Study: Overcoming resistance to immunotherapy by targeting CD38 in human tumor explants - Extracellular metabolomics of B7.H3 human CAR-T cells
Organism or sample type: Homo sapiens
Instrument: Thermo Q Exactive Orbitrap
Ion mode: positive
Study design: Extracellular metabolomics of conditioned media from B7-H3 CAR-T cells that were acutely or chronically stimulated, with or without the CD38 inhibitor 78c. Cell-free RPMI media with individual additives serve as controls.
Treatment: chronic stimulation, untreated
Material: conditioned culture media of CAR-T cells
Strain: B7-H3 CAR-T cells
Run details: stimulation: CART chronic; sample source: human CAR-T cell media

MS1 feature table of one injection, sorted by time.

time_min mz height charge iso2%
12.87 289.151 4.9e5 - -
12.91 128.954 6.0e5 - -
12.93 128.071 2.4e6 - -
12.93 203.150 7.8e5 1 -
12.93 251.124 4.8e5 - -
12.93 203.103 4.8e5 - -
12.95 90.055 4.7e5 - -
12.97 309.079 5.6e5 1 -
13.01 319.161 1.5e6 - -
13.07 168.138 3.5e5 - -
13.09 104.071 1.8e6 - -
13.09 144.982 4.2e5 - -
13.17 165.088 4.0e5 - -
13.17 133.105 3.8e5 - -
13.19 247.140 1.6e6 1 -
13.23 309.129 5.7e5 - -
13.25 118.086 2.9e6 - -
13.25 147.077 1.9e6 1 -
13.29 290.123 8.3e5 - -
13.31 145.061 1.6e6 1 -
13.31 325.161 9.4e5 1 -
13.35 337.172 2.3e6 1 -
13.35 189.135 9.2e5 - -
13.35 487.214 7.1e5 1 -
13.35 234.077 6.7e5 - -
13.37 116.071 2.1e6 - -
13.37 110.071 5.0e5 - -
13.37 130.080 4.8e5 - -
13.39 128.071 2.8e6 - -
13.39 246.181 2.7e6 1 -
13.39 272.113 3.4e5 - -
13.41 714.644 4.5e5 - -
13.45 130.081 9.1e5 - -
13.45 147.065 6.2e5 - -
13.45 130.047 3.5e5 - -
13.45 147.092 3.5e5 - -
13.46 130.093 6.1e5 - -
13.48 169.095 2.9e6 - -
13.48 147.107 2.0e6 - -
13.48 147.105 9.8e5 - -
13.48 293.218 9.8e5 - -
13.50 101.107 4.4e5 - -
13.52 191.103 1.3e6 - -
13.52 112.076 7.8e5 - -
13.52 154.124 6.5e5 - -
13.52 131.084 6.1e5 - -
13.52 207.051 4.3e5 - -
13.52 136.100 4.0e5 - -
13.54 359.164 1.1e6 1 -
13.56 85.084 6.0e5 - -
13.56 315.188 4.6e5 - -
13.56 147.067 4.3e5 - -
13.58 83.060 1.9e6 - -
13.58 214.091 9.0e5 - -
13.58 99.092 3.9e5 - -
13.60 101.071 2.0e6 - -
13.60 194.085 5.5e5 - -
13.60 582.274 3.7e5 - -
13.64 130.050 6.7e5 - -
13.76 128.954 4.1e5 - -
13.78 116.071 3.4e6 - -
13.78 175.179 6.1e5 - -
13.79 253.096 3.9e5 - -
13.81 714.559 6.0e5 - -
13.83 70.065 1.7e6 - -
13.83 219.083 1.5e6 - -
13.83 415.176 3.9e5 - -
13.85 393.194 1.0e6 - -
13.87 157.108 1.5e6 - -
13.87 175.103 7.6e5 - -
13.87 741.417 4.4e5 - -
13.87 235.057 3.5e5 - -
13.89 567.307 6.5e5 - -
13.89 73.063 4.4e5 - -
13.91 198.105 5.2e5 - -
13.91 735.408 4.1e5 - -
13.91 180.074 4.1e5 - -
13.95 175.093 1.6e6 - -
13.95 174.867 3.8e5 - -
13.97 387.187 4.6e5 - -
13.97 175.372 4.6e5 - -
13.99 73.063 5.4e5 - -
14.01 175.182 3.4e6 - -
14.01 697.454 3.4e6 - -
14.01 74.024 7.0e5 - -
14.01 872.566 6.4e5 - -
14.03 145.109 2.1e6 - -
14.03 129.114 5.6e5 - -
14.03 87.079 4.3e5 - -
14.03 72.081 3.7e5 - -
14.04 157.109 2.8e6 - -
14.04 146.093 8.1e5 - -
14.04 359.239 6.4e5 - -
14.04 178.127 6.3e5 - -
14.06 524.346 1.5e6 1 -
14.06 871.565 1.2e6 - -
14.06 698.456 1.0e6 - -
14.06 184.124 6.4e5 - -
14.06 235.098 4.2e5 - -
14.08 213.075 9.6e5 - -
14.08 220.112 8.6e5 - -
14.08 179.091 7.7e5 - -
14.08 173.104 4.8e5 - -
14.08 74.024 4.1e5 - -
14.08 392.288 3.4e5 - -
14.10 112.087 3.0e6 - -
14.10 114.103 1.9e6 - -
14.10 131.101 1.1e6 - -
14.10 128.101 4.5e5 - -
14.12 175.179 2.0e6 - -
14.12 719.436 2.0e6 1 -
14.12 545.326 2.0e6 1 -
14.12 175.145 1.5e6 - -
14.12 175.134 1.3e6 - -
14.12 177.119 1.3e6 - -
14.12 175.140 1.2e6 - -
14.12 131.129 8.5e5 - -
14.12 238.115 5.8e5 - -
14.14 175.107 2.7e6 - -
14.14 175.059 2.5e6 - -
14.14 893.546 7.7e5 - -
14.14 292.198 6.0e5 - -
14.14 175.168 4.1e5 - -
14.16 157.109 2.4e6 - -
14.16 175.100 9.1e5 - -
14.18 372.216 9.4e5 - -
14.18 114.055 7.0e5 - -
14.18 741.416 3.4e5 - -
14.20 73.063 5.1e5 - -
14.22 128.071 2.7e6 - -
14.22 175.088 5.0e5 - -
14.26 175.056 1.4e6 - -
14.26 393.194 1.3e6 1 -
14.26 387.210 6.1e5 - -
14.26 113.071 3.9e5 - -
14.28 128.071 3.2e6 - -
14.28 212.151 9.8e5 - -
14.29 219.083 2.0e6 - -
14.29 415.176 4.7e5 - -
14.29 175.184 4.3e5 - -
14.31 235.057 4.1e5 - -
14.33 175.179 1.0e6 - -
14.39 83.060 2.9e6 - -
14.39 130.159 2.3e6 - -
14.39 89.071 2.1e6 - -
14.39 88.076 1.7e6 - -
14.39 177.087 1.4e6 1 -
14.39 74.097 8.5e5 - -
14.39 132.066 8.5e5 - -
14.39 202.180 6.9e5 - -
14.39 101.071 5.6e5 - -
14.39 81.045 5.3e5 - -
14.39 185.092 5.1e5 - -
14.39 155.107 4.6e5 - -
14.39 111.055 4.0e5 - -
14.39 166.086 3.7e5 - -
14.39 154.109 3.5e5 - -
14.43 175.059 6.8e5 - -
14.43 253.096 5.1e5 - -
14.45 190.132 3.7e5 - -
14.47 144.113 6.2e5 - -
14.51 124.087 8.9e5 - -
14.51 144.982 5.8e5 - -
14.65 128.071 3.4e6 - -
14.65 104.071 2.1e6 - -
14.66 146.081 2.7e6 - -
14.66 194.118 5.4e5 - -
14.70 116.071 1.8e6 - -
14.70 250.140 6.5e5 - -
14.72 70.065 3.8e5 - -
14.74 235.093 7.9e5 - -
14.78 104.071 1.7e6 - -
14.98 171.113 3.3e6 - -
14.98 272.113 5.2e5 - -
14.98 110.071 4.4e5 - -
15.02 128.071 3.1e6 - -
15.10 309.129 3.4e5 - -
15.10 280.150 3.4e5 - -
15.25 147.077 2.3e6 1 -
15.25 130.050 1.7e6 1 -
15.25 309.129 7.4e5 - -
15.29 128.071 3.0e6 - -
15.29 88.076 1.0e6 - -
15.33 119.082 1.8e6 - -
15.33 166.071 3.6e5 - -
15.45 257.933 9.4e5 - -
15.47 262.888 4.1e5 - -
15.53 175.112 3.4e5 - -
15.55 171.113 2.9e6 - -
15.55 284.197 4.2e5 1 -
15.73 156.077 3.4e6 - -
15.90 236.124 5.4e5 - -
15.92 367.183 1.5e6 1 -
15.92 168.139 5.4e5 - -
15.94 128.107 4.5e5 - -
16.08 171.113 3.0e6 - -
16.08 104.071 2.1e6 - -
16.08 114.092 2.0e6 - -
16.08 190.108 8.1e5 - -
16.08 152.047 6.7e5 - -
